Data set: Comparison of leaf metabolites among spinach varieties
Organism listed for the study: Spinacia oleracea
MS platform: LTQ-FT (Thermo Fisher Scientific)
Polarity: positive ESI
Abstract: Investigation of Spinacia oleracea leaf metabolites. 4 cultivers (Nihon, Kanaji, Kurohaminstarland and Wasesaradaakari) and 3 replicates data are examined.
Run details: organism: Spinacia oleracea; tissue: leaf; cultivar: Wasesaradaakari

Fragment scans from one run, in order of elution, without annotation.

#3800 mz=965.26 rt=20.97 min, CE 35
947.12	6
944.12	8
942.38	100
772.19	57

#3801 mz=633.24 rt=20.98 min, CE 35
624.33	24
615.08	100
610.55	32
597.71	32
597.08	61
588.74	15
438.99	13
406.51	21
209.19	17
191.19	27

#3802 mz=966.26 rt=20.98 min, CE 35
934.90	100
924.96	64
724.83	58
653.19	13
625.05	7
610.98	13
589.14	12
579.60	65
469.00	7
332.18	17

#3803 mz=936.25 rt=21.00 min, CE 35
918.03	32
908.44	15
721.46	21
716.36	27
599.86	100
526.13	16
465.28	18
367.38	36
365.26	18
333.09	22

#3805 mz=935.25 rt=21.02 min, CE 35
908.82	57
902.58	100
886.32	27
722.38	23
706.60	34
647.17	20
622.91	61
333.16	39
315.12	43
302.08	41

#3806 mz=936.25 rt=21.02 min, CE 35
918.07	77
799.74	53
774.09	100
697.96	30
542.85	29
496.38	34
466.22	38
465.00	39
333.26	45
309.10	34

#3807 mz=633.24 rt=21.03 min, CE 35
621.08	23
615.11	100
610.13	24
597.25	45
589.05	17
424.71	19
421.12	20
407.16	18
209.07	19
191.29	38

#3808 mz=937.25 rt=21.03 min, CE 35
918.38	16
914.93	74
897.30	100
875.11	85
796.92	29
628.24	25
497.16	22
425.17	19
375.20	87
309.12	47

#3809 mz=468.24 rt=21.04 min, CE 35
450.53	38
449.66	13
448.23	2
438.19	2
339.10	4
338.09	3
288.96	100
271.07	3
253.09	11
235.08	4

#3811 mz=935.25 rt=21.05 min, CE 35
927.09	21
917.83	100
902.69	17
895.39	64
891.02	20
798.28	10
613.25	31
501.13	70
375.30	33
320.09	15

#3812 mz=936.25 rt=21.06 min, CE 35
918.24	100
874.37	5
827.65	38
773.85	9
773.20	9
738.41	21
580.04	9
465.04	22
376.28	26
362.05	14

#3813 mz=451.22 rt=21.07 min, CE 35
439.93	47
436.10	50
433.37	61
424.56	29
415.97	57
370.12	31
362.47	37
358.96	34
289.06	100
270.60	41

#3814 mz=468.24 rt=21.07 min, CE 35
450.45	33
449.59	8
438.25	4
437.35	2
339.33	2
338.19	5
289.02	100
271.02	4
253.01	12
235.13	3

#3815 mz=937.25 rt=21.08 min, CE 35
739.23	48
709.34	19
699.34	44
527.27	100
355.67	36
308.72	59

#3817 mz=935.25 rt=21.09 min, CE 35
902.87	64
898.94	20
891.48	14
858.12	100
848.02	19
715.30	47
606.52	15
576.20	33
547.21	53
308.89	13

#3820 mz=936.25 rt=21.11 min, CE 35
918.34	100
788.95	30
774.55	73
724.54	32
674.37	42
482.39	26
356.38	17
353.18	34
289.99	15
270.25	44

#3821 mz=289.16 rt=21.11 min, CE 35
270.95	31
253.04	100
235.09	8

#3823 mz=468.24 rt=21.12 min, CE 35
452.73	6
450.40	59
449.13	5
406.37	3
347.12	4
339.32	4
289.13	100
271.05	3
253.11	10
235.16	7

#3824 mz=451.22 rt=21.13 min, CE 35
442.33	27
435.24	47
433.13	100
355.14	45
354.07	25
336.96	38
310.52	40
268.23	24
222.90	25
215.18	21

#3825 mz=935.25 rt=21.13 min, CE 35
897.68	89
887.91	100
876.14	26
803.30	67
768.83	33
692.35	19
689.19	29
568.24	17
342.10	20
332.43	59

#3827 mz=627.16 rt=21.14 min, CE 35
609.25	56
608.37	15
601.68	11
546.16	32
495.08	20
462.48	13
450.73	12
414.97	12
347.21	10
333.14	100

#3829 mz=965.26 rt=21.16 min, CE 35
889.30	99
876.32	71
869.35	84
865.21	96
857.45	100
833.27	75
785.49	83
664.51	63
504.72	87
375.16	73

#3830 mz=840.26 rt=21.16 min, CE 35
808.18	9
685.25	3
678.16	8
677.17	2
653.17	3
592.12	100
523.20	5
522.22	5
521.32	3
344.09	17

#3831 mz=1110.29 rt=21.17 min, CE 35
1091.76	54
1052.50	100
1048.37	30
1025.08	27
916.74	43
836.71	42
807.98	51
773.60	27
616.04	31
507.98	44

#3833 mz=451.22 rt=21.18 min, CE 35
441.80	36
433.26	100
419.87	25
396.42	24
370.77	31
363.34	88
354.89	22
333.58	14
289.20	28
169.26	17

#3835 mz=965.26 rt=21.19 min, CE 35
953.43	82
947.33	70
933.43	100
928.62	43
921.02	66
785.31	40
649.95	46
568.22	10
469.19	71

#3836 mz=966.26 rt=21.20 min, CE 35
951.45	96
948.16	53
933.89	84
909.33	48
628.13	48
523.07	29
474.25	68
420.19	65
339.25	100
334.10	27

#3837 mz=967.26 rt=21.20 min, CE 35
949.59	38
941.39	100
937.28	19
889.30	35
875.90	32
767.68	19
762.45	31
699.20	20
549.39	43
417.91	41

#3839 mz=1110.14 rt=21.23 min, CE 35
1092.55	12
1078.40	26
1067.44	100
1052.96	7
1052.18	25
1022.17	25
948.63	14
909.72	8
679.00	13
472.27	10

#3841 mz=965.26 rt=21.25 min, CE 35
947.46	16
946.80	100
830.48	35
817.82	38
803.29	41
802.22	19
753.22	25
573.29	19
